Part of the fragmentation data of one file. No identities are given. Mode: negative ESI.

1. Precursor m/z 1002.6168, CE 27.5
strong (>30%): 522.3074 479.3022
medium (5-30%): 319.1915 159.1024 83.0504

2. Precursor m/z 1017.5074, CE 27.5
strong (>30%): 351.1087
medium (5-30%): 333.0981 273.0772 229.0870 219.1027 201.0922 200.0480 175.0764 87.0088
weak (<5%): 217.0871 203.0716 146.0375

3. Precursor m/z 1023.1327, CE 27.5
strong (>30%): 783.0692 300.9993 275.0201
medium (5-30%): 257.0092 249.0406 231.0302 229.0143 203.0352
weak (<5%): 258.0173 201.0195 185.0247

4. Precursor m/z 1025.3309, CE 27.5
strong (>30%): 673.2142 169.0145 125.0246
medium (5-30%): 483.0786 351.1083 271.0462 211.0250
weak (<5%): 313.0568 168.0066 124.0167 107.0141

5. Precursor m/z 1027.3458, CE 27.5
strong (>30%): 675.2296
medium (5-30%): 523.2184 505.2084 169.0144 125.0246 124.0167 123.0090
weak (<5%): 351.1093

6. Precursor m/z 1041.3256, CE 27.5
strong (>30%): 435.1299
medium (5-30%): 357.1348 169.0144 151.0402 151.0039 136.0168 125.0246 124.0167 123.0090
weak (<5%): 271.0461 211.0250

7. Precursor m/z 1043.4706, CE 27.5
strong (>30%): 351.1087 254.0434 130.9988 87.0088
medium (5-30%): 122.0376

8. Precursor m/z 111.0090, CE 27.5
strong (>30%): 111.0089 67.0190

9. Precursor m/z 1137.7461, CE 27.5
strong (>30%): 487.3432

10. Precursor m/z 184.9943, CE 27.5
strong (>30%): 159.0151 117.0046
medium (5-30%): 160.9770 160.0163 142.9665 115.0251 110.9854 78.9591 59.0137
weak (<5%): 103.0039

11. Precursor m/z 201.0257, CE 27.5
strong (>30%): 59.0138
medium (5-30%): 201.0257
weak (<5%): 157.0357

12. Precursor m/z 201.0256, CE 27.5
strong (>30%): 59.0138
medium (5-30%): 201.0255 157.0358

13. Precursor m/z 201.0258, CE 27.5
strong (>30%): 59.0138
medium (5-30%): 201.0254
weak (<5%): 157.0358

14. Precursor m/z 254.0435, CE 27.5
strong (>30%): 130.9988 87.0089
weak (<5%): 132.0068

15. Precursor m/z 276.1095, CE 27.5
strong (>30%): 232.9733 218.9914 204.9788 160.9884 89.0034

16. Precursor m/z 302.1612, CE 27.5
strong (>30%): 69.0698
medium (5-30%): 285.0005 240.1991 69.8848

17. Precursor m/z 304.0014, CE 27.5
strong (>30%): 61.9884
medium (5-30%): 304.0016 161.9896 161.0121 160.0165 59.0138
weak (<5%): 204.0000

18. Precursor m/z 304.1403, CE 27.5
strong (>30%): 288.2688 273.0043 233.0089 232.9747 208.0011 182.0823 160.9881 89.0032 71.0138 69.9227 69.9191 59.0136

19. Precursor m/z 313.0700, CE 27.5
strong (>30%): 313.0686 296.0738 271.0803 196.0578 186.0264 168.0147 156.9996 151.0400 123.0452 117.0191 85.0296 73.0297 59.0139

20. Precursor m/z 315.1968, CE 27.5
strong (>30%): 315.1967
weak (<5%): 255.1759

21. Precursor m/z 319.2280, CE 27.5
strong (>30%): 319.2279
weak (<5%): 301.2178 79.9574

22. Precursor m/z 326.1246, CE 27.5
strong (>30%): 322.2621 150.1304 144.0577 81.0744

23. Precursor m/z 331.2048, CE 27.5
strong (>30%): 229.7473 110.9890 69.8892 61.9883

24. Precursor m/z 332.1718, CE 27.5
strong (>30%): 314.9785 169.0142 147.0449 125.0247 123.0090 96.9605 87.0085 59.0137
medium (5-30%): 323.0753 235.9394 200.2421 112.0817

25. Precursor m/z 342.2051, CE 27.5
strong (>30%): 342.2053
medium (5-30%): 324.9052 299.2005 288.0798 267.9397 177.1135 166.7983

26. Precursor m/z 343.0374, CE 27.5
strong (>30%): 201.0257 59.0139
medium (5-30%): 202.0273 157.0358

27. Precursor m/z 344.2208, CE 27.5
strong (>30%): 344.2185
medium (5-30%): 232.0877 228.9774 164.9960 54.9501

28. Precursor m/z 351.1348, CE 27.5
strong (>30%): 351.1346 236.1058 221.1549 220.1471
medium (5-30%): 333.1243 293.1761 278.1062 237.1091 222.1583 192.1159 74.9619 71.0140
weak (<5%): 275.1656 205.1248 177.0920

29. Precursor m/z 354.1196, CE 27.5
strong (>30%): 318.0351 313.9091 288.7007 220.7570 201.0564 169.0142 164.8007 153.8054 126.1250 125.0241 104.9293 96.9602 85.0298 61.9888 60.0266 59.0135

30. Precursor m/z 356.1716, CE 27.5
strong (>30%): 61.9883
medium (5-30%): 311.2246 180.4158 157.5193 115.5810 79.1761 71.6459 69.8584 69.8548 69.3642 65.5471 50.5195

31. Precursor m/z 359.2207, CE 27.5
strong (>30%): 277.2176
medium (5-30%): 359.2207 278.2207 59.0138

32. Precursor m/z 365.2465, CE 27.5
strong (>30%): 276.6180 206.1563 121.6447 97.0646 79.5226 70.6543 56.1623

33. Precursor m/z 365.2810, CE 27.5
strong (>30%): 347.2584 132.9864 74.9676 72.9704

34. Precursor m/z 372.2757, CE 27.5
strong (>30%): 117.2901 108.8015 98.2260 93.4889 86.1156 69.6031

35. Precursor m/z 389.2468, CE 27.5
strong (>30%): 169.3119 164.9311 146.3478 139.1353 137.3392 115.7052 71.1678

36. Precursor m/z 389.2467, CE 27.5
strong (>30%): 342.7969 287.3598 236.2583 119.9469 64.9704 61.9883

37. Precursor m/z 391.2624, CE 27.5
strong (>30%): 332.8521 182.4592 172.7532 150.2555 148.4092 125.6921 112.5332 104.5947 97.6535 87.0636 81.4819 70.8389 59.0139 55.6377 54.1295 53.6128

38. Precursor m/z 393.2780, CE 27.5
strong (>30%): 237.9005 84.6306 75.1560 69.7395 58.6487

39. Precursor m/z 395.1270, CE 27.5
strong (>30%): 69.0880 69.0839
medium (5-30%): 201.8691 187.0602

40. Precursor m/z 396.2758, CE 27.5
strong (>30%): 96.9603
medium (5-30%): 274.5411 172.2259 85.5645 79.9575 73.4255 72.1721 70.4029 64.4776

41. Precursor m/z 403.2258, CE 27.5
strong (>30%): 388.7980 90.8897 61.9883

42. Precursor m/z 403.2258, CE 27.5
strong (>30%): 388.7980 90.8897 61.9883

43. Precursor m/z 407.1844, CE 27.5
strong (>30%): 407.1840 322.7993 298.7334 194.9617 177.8669 169.0146 129.8330 125.0247 123.0094 121.0299 89.0296 59.9235

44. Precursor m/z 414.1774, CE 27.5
strong (>30%): 351.0507 61.9883
medium (5-30%): 383.0777 354.9174 341.2324 315.7843 295.0611 287.0629 171.1013 138.9861 120.0152 59.0138

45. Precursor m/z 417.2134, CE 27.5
strong (>30%): 59.0138

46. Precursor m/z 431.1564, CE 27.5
strong (>30%): 169.0145 59.0138
medium (5-30%): 313.0578 271.0460 211.0250 209.0816 195.0667 151.0038 135.0454 125.0246 124.0168 123.0089 117.0560 113.0245 111.0089 107.0137 101.0247 89.0246 71.0138
weak (<5%): 194.0579 179.0351 168.0064 161.0245 136.0531 85.0296

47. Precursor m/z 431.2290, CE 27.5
strong (>30%): 431.2322 251.1291 73.0295 59.0139
medium (5-30%): 252.1324 207.1390 119.0352 113.0246 101.0245 99.0453 89.0246 85.0296 71.0139
weak (<5%): 189.1297

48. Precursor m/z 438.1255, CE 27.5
strong (>30%): 61.9883

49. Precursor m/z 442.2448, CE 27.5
strong (>30%): 59.0139
medium (5-30%): 162.0323 129.8431

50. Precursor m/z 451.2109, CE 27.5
strong (>30%): 419.2860 345.0409 322.1746 233.1190 169.0145 125.0245 121.9065 115.9204 109.8635 100.9335 59.0137
medium (5-30%): 81.8811

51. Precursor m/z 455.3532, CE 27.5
strong (>30%): 455.3533

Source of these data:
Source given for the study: Stachyurus yunnanensis
Acquired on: Q Exactive
Dataset: Reference metabolome of Stachyurus yunnanensis, several tissues, redundant spectra removed
